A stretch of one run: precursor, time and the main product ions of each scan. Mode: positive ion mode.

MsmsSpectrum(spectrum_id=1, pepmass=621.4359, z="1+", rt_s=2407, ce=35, ions=[(288.2456, 5), (301.9983, 6), (314.0168, 7), (443.1360, 5), (496.3973, 97), (557.7288, 14), (572.2234, 7), (574.7292, 10), (575.7454, 100), (576.4428, 23), (580.3006, 7), (603.3776, 24)])

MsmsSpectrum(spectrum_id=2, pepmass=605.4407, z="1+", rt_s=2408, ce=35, ions=[(335.1561, 20), (428.1996, 19), (480.2532, 100), (481.6500, 15), (495.2581, 31), (499.7816, 14), (507.1915, 26), (523.9987, 41), (542.0280, 29), (546.4239, 16), (558.6179, 45), (559.3645, 51), (560.1097, 74), (568.6329, 30), (569.3065, 36), (586.8543, 80), (587.5394, 19), (588.4654, 15)])

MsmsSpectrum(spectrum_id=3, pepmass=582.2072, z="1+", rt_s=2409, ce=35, ions=[(223.0974, 5), (355.0811, 12), (370.9644, 100), (372.0544, 10), (518.8453, 11)])

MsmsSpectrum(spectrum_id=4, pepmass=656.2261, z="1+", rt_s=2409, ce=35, ions=[(207.0821, 12), (223.1513, 16), (267.1337, 9), (281.2662, 6), (297.2259, 6), (355.1476, 54), (370.4095, 7), (371.0685, 100), (444.9591, 35), (592.0488, 6), (592.7022, 13)])

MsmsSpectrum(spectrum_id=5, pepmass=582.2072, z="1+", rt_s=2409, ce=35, ions=[(223.1593, 5), (355.0655, 10), (356.0867, 14), (370.9788, 51), (372.0295, 100), (519.7562, 19)])

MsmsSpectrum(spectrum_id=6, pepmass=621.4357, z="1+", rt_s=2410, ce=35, ions=[(246.3011, 4), (305.2675, 5), (340.1658, 6), (368.4261, 4), (496.4230, 83), (520.9337, 5), (521.8550, 8), (535.1798, 10), (558.4075, 8), (563.1513, 7), (575.7274, 100), (576.5997, 7), (579.9155, 11), (585.5236, 7), (603.6319, 21), (604.4481, 7)])

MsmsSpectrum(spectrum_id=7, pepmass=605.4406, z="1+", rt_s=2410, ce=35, ions=[(276.1466, 15), (289.2796, 20), (378.4041, 17), (435.0333, 28), (444.4228, 27), (452.6675, 21), (480.3104, 78), (496.3026, 23), (500.0439, 25), (541.2903, 17), (542.4563, 76), (559.0903, 94), (560.1049, 100), (561.6295, 12), (564.0025, 13), (569.5329, 21), (574.6873, 13), (587.4121, 42)])

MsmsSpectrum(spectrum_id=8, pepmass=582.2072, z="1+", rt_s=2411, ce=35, ions=[(355.1143, 12), (370.9724, 100), (371.9594, 11), (518.8510, 12)])

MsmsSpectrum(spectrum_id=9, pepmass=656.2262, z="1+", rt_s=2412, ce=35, ions=[(207.1695, 14), (223.1406, 34), (267.1341, 13), (296.9651, 5), (355.1647, 80), (371.0516, 100), (429.0695, 13), (444.8845, 53), (592.3526, 14), (593.0712, 11), (609.9764, 7), (638.1179, 5)])

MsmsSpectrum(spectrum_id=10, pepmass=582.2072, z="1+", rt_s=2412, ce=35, ions=[(355.0607, 11), (356.1483, 15), (370.9551, 52), (371.9788, 100), (519.3256, 4), (520.1191, 11), (537.1412, 4)])

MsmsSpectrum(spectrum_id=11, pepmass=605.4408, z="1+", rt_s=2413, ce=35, ions=[(255.1294, 5), (352.9539, 6), (355.3613, 7), (378.1083, 6), (381.4714, 7), (406.9749, 6), (459.2892, 10), (480.2070, 81), (482.3059, 10), (513.6875, 5), (524.5934, 5), (541.2108, 6), (542.1282, 15), (559.0143, 22), (560.0423, 100), (564.3316, 14), (569.8534, 15), (587.6243, 25)])

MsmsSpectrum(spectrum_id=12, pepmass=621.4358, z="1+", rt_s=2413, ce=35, ions=[(415.7712, 4), (458.1131, 8), (492.0247, 8), (496.3343, 58), (523.2111, 7), (540.0031, 19), (541.4213, 11), (558.0303, 5), (558.7093, 6), (575.6573, 100), (576.3949, 11), (579.5182, 15), (584.3423, 10), (585.2380, 4), (591.2004, 4), (598.5920, 11), (602.7325, 5), (607.5460, 4)])

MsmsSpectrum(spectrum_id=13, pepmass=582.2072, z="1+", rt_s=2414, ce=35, ions=[(355.0936, 11), (370.9342, 100), (371.9336, 11), (518.8546, 11)])

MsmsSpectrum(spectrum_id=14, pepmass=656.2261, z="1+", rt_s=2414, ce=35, ions=[(207.1985, 14), (223.1600, 26), (267.1746, 9), (281.1970, 8), (296.9175, 9), (355.1719, 68), (370.9230, 100), (429.1000, 10), (444.9784, 45), (592.6962, 19), (637.6368, 4)])

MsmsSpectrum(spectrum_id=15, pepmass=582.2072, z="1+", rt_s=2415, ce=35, ions=[(355.0988, 11), (356.1207, 12), (370.9603, 53), (372.0433, 100), (519.7513, 15)])

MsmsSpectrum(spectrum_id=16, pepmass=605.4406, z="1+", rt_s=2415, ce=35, ions=[(377.1488, 6), (407.3958, 6), (422.9352, 5), (452.4844, 23), (471.9507, 7), (480.3484, 61), (508.1119, 6), (524.5175, 7), (542.3422, 9), (559.6208, 100), (560.3723, 9), (561.2914, 5), (563.6541, 21), (564.4915, 11), (566.9758, 11), (569.9651, 6), (586.5794, 9), (587.2895, 17)])

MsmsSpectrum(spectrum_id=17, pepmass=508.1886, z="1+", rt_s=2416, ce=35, ions=[(149.1056, 12), (166.8439, 11), (207.1880, 6), (223.0800, 24), (281.1499, 5), (297.0665, 29), (370.9849, 55), (444.4048, 8), (445.0284, 100), (460.9989, 4), (462.1023, 27), (462.7455, 57)])

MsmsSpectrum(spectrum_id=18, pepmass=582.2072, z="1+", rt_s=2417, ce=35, ions=[(223.0564, 5), (355.0503, 11), (370.9545, 100), (372.0613, 13), (518.8185, 11)])

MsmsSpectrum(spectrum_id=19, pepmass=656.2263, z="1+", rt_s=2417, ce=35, ions=[(191.0524, 6), (207.1280, 13), (223.0794, 18), (267.1489, 11), (281.1405, 9), (296.8675, 6), (340.9802, 4), (355.2294, 66), (371.0102, 100), (429.0747, 9), (444.9573, 51), (592.4180, 11)])

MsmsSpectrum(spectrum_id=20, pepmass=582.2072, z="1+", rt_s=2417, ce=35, ions=[(355.1774, 8), (356.1600, 11), (370.9479, 50), (371.9529, 100), (519.7888, 16), (537.0779, 4)])

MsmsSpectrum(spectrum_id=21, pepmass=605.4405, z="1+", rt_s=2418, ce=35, ions=[(250.9016, 5), (295.1304, 7), (370.2100, 6), (399.1074, 6), (452.2787, 8), (480.4573, 100), (517.3936, 14), (523.5687, 5), (541.8592, 10), (559.0356, 28), (559.9106, 71), (562.3279, 7), (564.1378, 5), (569.4796, 18), (577.1149, 6), (581.0402, 6), (586.6180, 20), (587.7576, 43)])

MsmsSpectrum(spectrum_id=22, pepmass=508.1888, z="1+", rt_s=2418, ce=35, ions=[(149.1775, 12), (207.0820, 4), (223.0882, 25), (281.0425, 10), (296.9522, 34), (370.9366, 85), (444.5288, 31), (445.1434, 100), (461.5454, 14)])

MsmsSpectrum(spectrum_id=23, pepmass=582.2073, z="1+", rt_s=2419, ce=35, ions=[(223.1543, 4), (355.0785, 11), (370.9493, 100), (371.9447, 10), (518.7881, 12)])

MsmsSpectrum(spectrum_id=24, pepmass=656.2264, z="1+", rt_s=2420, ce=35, ions=[(191.0816, 4), (207.1725, 12), (223.1040, 27), (267.0421, 9), (281.1943, 7), (297.0969, 10), (341.0504, 4), (355.1297, 62), (370.9198, 100), (429.0237, 6), (444.9844, 48), (592.4374, 11), (593.1111, 11)])

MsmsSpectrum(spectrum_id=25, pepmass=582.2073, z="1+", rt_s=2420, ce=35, ions=[(224.2646, 4), (355.0634, 8), (356.2437, 19), (371.0131, 76), (372.0371, 100), (519.6574, 20)])

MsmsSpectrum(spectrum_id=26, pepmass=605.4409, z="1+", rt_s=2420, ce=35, ions=[(279.1502, 12), (283.3524, 18), (387.3084, 20), (404.1589, 14), (404.9373, 12), (422.4116, 12), (480.3497, 37), (519.6684, 14), (527.4943, 28), (542.4052, 30), (543.5554, 18), (559.4981, 100), (560.1661, 71), (563.1825, 32), (563.8566, 19), (581.0701, 22), (587.6114, 28), (589.6137, 14)])

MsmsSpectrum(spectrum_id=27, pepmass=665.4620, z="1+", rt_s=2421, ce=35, ions=[(540.3436, 100), (619.4330, 36), (620.0366, 42), (647.3736, 6)])

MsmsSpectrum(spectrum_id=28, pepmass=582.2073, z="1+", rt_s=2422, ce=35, ions=[(223.1937, 4), (355.1023, 10), (370.9731, 100), (372.0407, 12), (519.0009, 10)])

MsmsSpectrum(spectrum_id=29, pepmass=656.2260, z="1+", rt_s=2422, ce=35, ions=[(207.1185, 14), (223.1682, 17), (267.0996, 12), (297.0633, 5), (355.1251, 60), (370.9925, 100), (429.0390, 11), (445.1267, 35), (592.3821, 13), (593.1194, 5)])

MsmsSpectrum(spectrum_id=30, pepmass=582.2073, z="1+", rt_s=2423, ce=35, ions=[(355.0915, 8), (356.1089, 16), (370.9827, 59), (372.0644, 100), (519.3633, 7), (520.1227, 15)])

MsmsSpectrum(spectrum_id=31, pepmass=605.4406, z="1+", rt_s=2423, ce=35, ions=[(273.2787, 20), (393.3596, 6), (422.2184, 14), (480.3704, 37), (482.3814, 15), (495.3193, 10), (500.0169, 10), (501.7535, 27), (524.0884, 33), (542.3915, 40), (559.7855, 100), (560.4179, 16), (564.4537, 36), (576.2899, 10), (581.5440, 12), (586.9128, 16), (587.6157, 47), (588.8242, 14)])

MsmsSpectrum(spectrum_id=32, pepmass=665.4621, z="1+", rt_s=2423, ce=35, ions=[(517.0560, 8), (540.3577, 100), (602.2319, 5), (619.1873, 35), (619.9241, 87), (622.2571, 11), (647.3459, 5), (650.1323, 4)])

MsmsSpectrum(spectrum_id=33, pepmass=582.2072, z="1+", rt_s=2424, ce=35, ions=[(355.0544, 10), (370.9478, 100), (372.0670, 11), (518.8123, 13)])

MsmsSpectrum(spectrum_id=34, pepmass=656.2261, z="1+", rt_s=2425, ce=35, ions=[(207.1435, 13), (223.1357, 28), (267.0954, 11), (281.1185, 7), (355.0814, 83), (370.9829, 100), (429.0082, 12), (444.9240, 44), (592.6893, 27)])

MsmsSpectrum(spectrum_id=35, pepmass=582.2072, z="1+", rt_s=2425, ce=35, ions=[(223.0897, 5), (355.0869, 9), (356.1690, 16), (370.9362, 55), (372.0427, 100), (519.3065, 5), (519.9717, 12)])

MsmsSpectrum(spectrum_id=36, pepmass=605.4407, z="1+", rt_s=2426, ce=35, ions=[(366.3813, 14), (381.1071, 10), (410.2213, 10), (426.4911, 10), (480.4655, 56), (481.9431, 13), (507.6699, 12), (524.0994, 19), (525.8656, 24), (529.4349, 10), (542.3911, 16), (545.4705, 13), (558.9167, 49), (560.0712, 100), (564.1827, 20), (578.8298, 10), (586.6313, 10), (588.2162, 9)])

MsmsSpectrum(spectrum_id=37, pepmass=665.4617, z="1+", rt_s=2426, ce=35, ions=[(442.7349, 7), (540.3841, 100), (619.3176, 28), (620.0291, 52), (647.4771, 15), (650.0413, 9)])

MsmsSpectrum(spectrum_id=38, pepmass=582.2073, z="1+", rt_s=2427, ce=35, ions=[(223.0827, 4), (355.1284, 12), (370.9698, 100), (372.0624, 11), (518.7557, 12)])

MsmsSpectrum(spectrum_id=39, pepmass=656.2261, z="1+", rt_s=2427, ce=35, ions=[(207.1622, 16), (223.1137, 30), (267.1231, 11), (281.0968, 8), (296.9055, 4), (355.0834, 54), (371.0525, 100), (429.0671, 11), (445.0190, 37), (592.5410, 17)])

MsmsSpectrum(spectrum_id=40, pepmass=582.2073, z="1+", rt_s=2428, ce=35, ions=[(355.0840, 7), (356.2036, 13), (370.9933, 49), (371.9685, 100), (519.9199, 12)])

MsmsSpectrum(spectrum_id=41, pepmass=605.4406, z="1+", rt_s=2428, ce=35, ions=[(251.2500, 5), (282.8250, 5), (377.3207, 5), (386.3145, 4), (393.0458, 7), (422.0887, 6), (453.7064, 6), (480.2649, 35), (507.7897, 5), (541.5817, 14), (559.9185, 100), (587.0655, 15)])

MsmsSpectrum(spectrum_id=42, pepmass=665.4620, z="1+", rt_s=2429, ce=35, ions=[(517.0399, 7), (540.3836, 100), (619.0443, 18), (619.9474, 48), (647.4601, 10)])

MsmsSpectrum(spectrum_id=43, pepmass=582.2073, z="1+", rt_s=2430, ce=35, ions=[(223.1702, 4), (355.1258, 12), (370.9897, 100), (371.9607, 13), (518.3159, 4), (518.9720, 7)])

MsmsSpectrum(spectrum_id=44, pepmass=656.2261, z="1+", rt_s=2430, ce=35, ions=[(191.0712, 4), (207.1647, 16), (223.0931, 26), (266.9622, 9), (281.0844, 6), (296.9675, 5), (355.1210, 58), (371.0482, 100), (429.0064, 13), (444.9997, 47), (592.1718, 5), (592.8497, 16)])

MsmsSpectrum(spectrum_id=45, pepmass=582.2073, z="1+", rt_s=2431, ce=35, ions=[(355.0772, 7), (356.1863, 19), (370.9730, 52), (371.9517, 100), (519.9406, 15)])

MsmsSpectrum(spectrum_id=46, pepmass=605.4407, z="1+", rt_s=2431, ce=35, ions=[(256.1772, 16), (376.9015, 12), (396.0256, 7), (409.2624, 9), (436.9349, 18), (448.3854, 14), (480.2683, 76), (500.2712, 11), (505.9271, 8), (524.1939, 15), (528.0256, 10), (541.6454, 10), (559.7703, 100), (560.5312, 62), (561.8888, 9), (563.0027, 10), (563.6465, 7), (587.6567, 12)])

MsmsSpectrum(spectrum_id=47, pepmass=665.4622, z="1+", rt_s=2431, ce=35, ions=[(540.4067, 100), (584.0453, 4), (619.1199, 22), (619.9910, 61), (622.1286, 6), (647.5840, 12)])

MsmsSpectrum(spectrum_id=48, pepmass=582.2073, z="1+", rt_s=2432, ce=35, ions=[(223.0285, 5), (355.1259, 12), (370.9877, 100), (371.9377, 12), (518.7838, 11)])

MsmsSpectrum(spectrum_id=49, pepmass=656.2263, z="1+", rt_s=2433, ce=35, ions=[(207.1262, 12), (223.0230, 20), (225.0366, 4), (267.0594, 10), (297.0185, 4), (355.1124, 70), (370.9283, 100), (429.0635, 12), (444.8707, 48), (592.5829, 25)])

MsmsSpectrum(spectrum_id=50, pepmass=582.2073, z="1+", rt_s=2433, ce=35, ions=[(223.2233, 5), (354.9848, 9), (356.0953, 13), (371.0162, 50), (372.1060, 100), (518.8309, 4), (519.8879, 15)])

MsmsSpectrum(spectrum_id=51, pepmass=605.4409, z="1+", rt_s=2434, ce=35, ions=[(280.7888, 11), (345.2804, 11), (406.9597, 10), (453.9706, 18), (480.1448, 39), (480.8751, 8), (498.3174, 9), (529.1978, 21), (541.4349, 13), (542.1852, 33), (547.0268, 8), (558.9786, 37), (559.8420, 100), (564.3991, 32), (572.9498, 8), (573.5747, 11), (587.2061, 13), (587.9291, 13)])

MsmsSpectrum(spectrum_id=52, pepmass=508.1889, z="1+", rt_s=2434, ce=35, ions=[(149.0849, 9), (223.1321, 22), (280.9617, 6), (296.8895, 33), (371.0163, 57), (445.0206, 100), (461.2607, 7), (462.0049, 20)])

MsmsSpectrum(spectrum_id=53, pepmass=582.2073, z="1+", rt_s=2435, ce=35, ions=[(223.0592, 5), (355.0577, 12), (370.9432, 100), (372.0784, 12), (518.7873, 12)])

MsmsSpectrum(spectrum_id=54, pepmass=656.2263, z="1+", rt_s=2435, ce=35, ions=[(207.0092, 6), (223.1404, 23), (266.9986, 13), (281.2336, 9), (355.0447, 48), (370.9324, 100), (429.0693, 13), (444.9695, 46), (591.9514, 4), (592.5778, 10), (593.1932, 5)])

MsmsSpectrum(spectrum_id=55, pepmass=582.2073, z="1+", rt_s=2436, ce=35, ions=[(355.0504, 7), (356.2143, 13), (370.9565, 51), (372.0723, 100), (519.8236, 17)])

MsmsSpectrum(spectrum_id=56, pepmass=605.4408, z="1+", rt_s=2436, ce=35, ions=[(210.0673, 8), (212.1820, 8), (393.4741, 5), (480.3213, 49), (487.4598, 5), (495.4654, 5), (506.3077, 7), (524.2098, 11), (525.0907, 5), (542.2819, 8), (545.4176, 5), (558.6859, 12), (559.8640, 100), (569.1383, 13), (570.3594, 7), (583.5099, 10), (585.3810, 5), (587.2424, 34)])

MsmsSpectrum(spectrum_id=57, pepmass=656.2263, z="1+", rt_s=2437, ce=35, ions=[(207.0450, 11), (223.1099, 18), (224.1654, 7), (355.1757, 29), (356.0781, 34), (370.9353, 49), (371.9425, 100), (428.8895, 4), (430.1736, 8), (445.1985, 17), (446.0897, 23), (593.2569, 18), (594.0002, 10), (638.6324, 6)])

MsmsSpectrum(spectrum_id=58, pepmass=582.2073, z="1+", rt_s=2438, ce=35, ions=[(355.1422, 12), (370.9703, 100), (372.0306, 11), (518.9048, 10)])

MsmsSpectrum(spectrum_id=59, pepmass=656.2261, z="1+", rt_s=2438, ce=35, ions=[(207.2370, 14), (223.1322, 23), (267.0142, 18), (281.1280, 7), (355.1713, 67), (371.0576, 100), (429.0128, 9), (444.9788, 47), (592.3024, 13), (593.0842, 10)])

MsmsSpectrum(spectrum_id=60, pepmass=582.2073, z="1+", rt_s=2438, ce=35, ions=[(223.0872, 5), (355.1587, 8), (356.1067, 14), (370.9554, 60), (371.9592, 100), (519.8758, 17)])

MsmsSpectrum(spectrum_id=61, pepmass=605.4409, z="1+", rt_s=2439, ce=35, ions=[(350.2216, 9), (393.3107, 18), (416.3370, 9), (457.3348, 7), (480.3859, 13), (488.8856, 7), (497.2645, 7), (523.8843, 12), (525.2986, 8), (541.7455, 16), (542.5280, 12), (545.9439, 21), (559.4822, 100), (560.1105, 65), (569.4322, 18), (575.1287, 7), (581.3847, 12), (587.5947, 46)])

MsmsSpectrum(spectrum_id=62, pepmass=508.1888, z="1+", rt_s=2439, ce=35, ions=[(149.1724, 11), (167.0233, 8), (207.1800, 6), (223.1259, 23), (281.2478, 6), (297.0591, 31), (371.0127, 81), (444.4486, 19), (445.1165, 100), (462.5581, 100), (489.2315, 4)])

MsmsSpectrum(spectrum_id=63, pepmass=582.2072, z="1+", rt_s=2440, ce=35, ions=[(355.1161, 13), (370.9735, 100), (372.0398, 11), (518.9186, 11)])

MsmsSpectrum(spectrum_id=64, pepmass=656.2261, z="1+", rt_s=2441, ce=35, ions=[(207.0761, 15), (223.1194, 22), (267.0254, 18), (281.0809, 8), (297.0862, 5), (355.1415, 63), (370.9363, 100), (429.0434, 9), (444.9033, 55), (575.3127, 4), (592.6424, 25)])

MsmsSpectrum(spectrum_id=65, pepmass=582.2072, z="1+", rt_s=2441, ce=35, ions=[(355.0536, 7), (356.1553, 16), (370.9702, 44), (372.0325, 100), (519.6097, 16), (536.8893, 5)])

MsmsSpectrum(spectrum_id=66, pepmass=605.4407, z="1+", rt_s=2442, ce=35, ions=[(191.1083, 13), (363.3081, 10), (393.1959, 10), (444.0685, 15), (480.2630, 100), (517.2664, 30), (541.7942, 27), (543.5568, 11), (557.7356, 18), (559.0715, 63), (559.9464, 95), (560.6705, 19), (564.7872, 12), (568.4111, 11), (569.5699, 14), (570.4151, 16), (586.0711, 25), (587.5829, 38)])

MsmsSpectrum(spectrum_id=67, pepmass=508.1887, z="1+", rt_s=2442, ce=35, ions=[(149.0993, 15), (166.8632, 7), (207.1270, 4), (223.1743, 42), (281.0424, 12), (296.8751, 50), (371.0190, 74), (445.1516, 100), (461.2528, 5), (461.9229, 30), (490.2734, 6)])

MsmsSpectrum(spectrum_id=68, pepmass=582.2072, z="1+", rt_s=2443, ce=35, ions=[(223.0645, 4), (355.1471, 12), (370.9880, 100), (371.9496, 11), (518.7919, 13)])

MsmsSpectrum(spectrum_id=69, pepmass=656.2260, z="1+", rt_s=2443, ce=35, ions=[(207.1088, 14), (223.1115, 22), (267.1702, 11), (281.1503, 11), (296.9616, 10), (355.0472, 63), (370.9909, 100), (428.9598, 10), (444.4006, 8), (445.0328, 45), (592.6777, 22)])

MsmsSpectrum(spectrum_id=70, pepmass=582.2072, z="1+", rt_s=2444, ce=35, ions=[(355.0352, 6), (356.1741, 19), (370.9481, 48), (371.9483, 100), (519.3120, 7), (520.0225, 12), (537.3423, 5)])

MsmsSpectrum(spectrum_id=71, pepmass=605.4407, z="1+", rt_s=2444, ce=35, ions=[(361.2230, 7), (433.2987, 9), (480.3290, 28), (504.9689, 19), (513.4962, 7), (523.4971, 7), (524.4715, 8), (535.0420, 12), (541.3116, 11), (542.3500, 20), (548.1528, 11), (550.1303, 8), (558.3299, 13), (559.1539, 40), (560.1459, 100), (563.5296, 7), (581.4894, 10), (586.8229, 12)])

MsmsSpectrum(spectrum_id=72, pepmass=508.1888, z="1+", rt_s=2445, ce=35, ions=[(149.0632, 14), (167.0156, 5), (223.0934, 23), (281.1619, 12), (297.0004, 34), (355.1240, 5), (371.1426, 58), (444.9139, 100), (461.4361, 4), (462.5550, 86)])

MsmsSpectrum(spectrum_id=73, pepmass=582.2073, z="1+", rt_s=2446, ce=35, ions=[(223.0716, 5), (355.1013, 12), (370.9923, 100), (371.9320, 9), (518.8813, 10)])

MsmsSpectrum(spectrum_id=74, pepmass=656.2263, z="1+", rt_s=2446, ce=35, ions=[(207.1626, 10), (223.1216, 27), (267.1039, 9), (297.0670, 5), (355.1400, 45), (370.9820, 100), (428.9792, 6), (445.0037, 34), (592.6735, 19)])

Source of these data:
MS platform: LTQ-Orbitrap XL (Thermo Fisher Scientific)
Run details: blank or medium control
Dataset: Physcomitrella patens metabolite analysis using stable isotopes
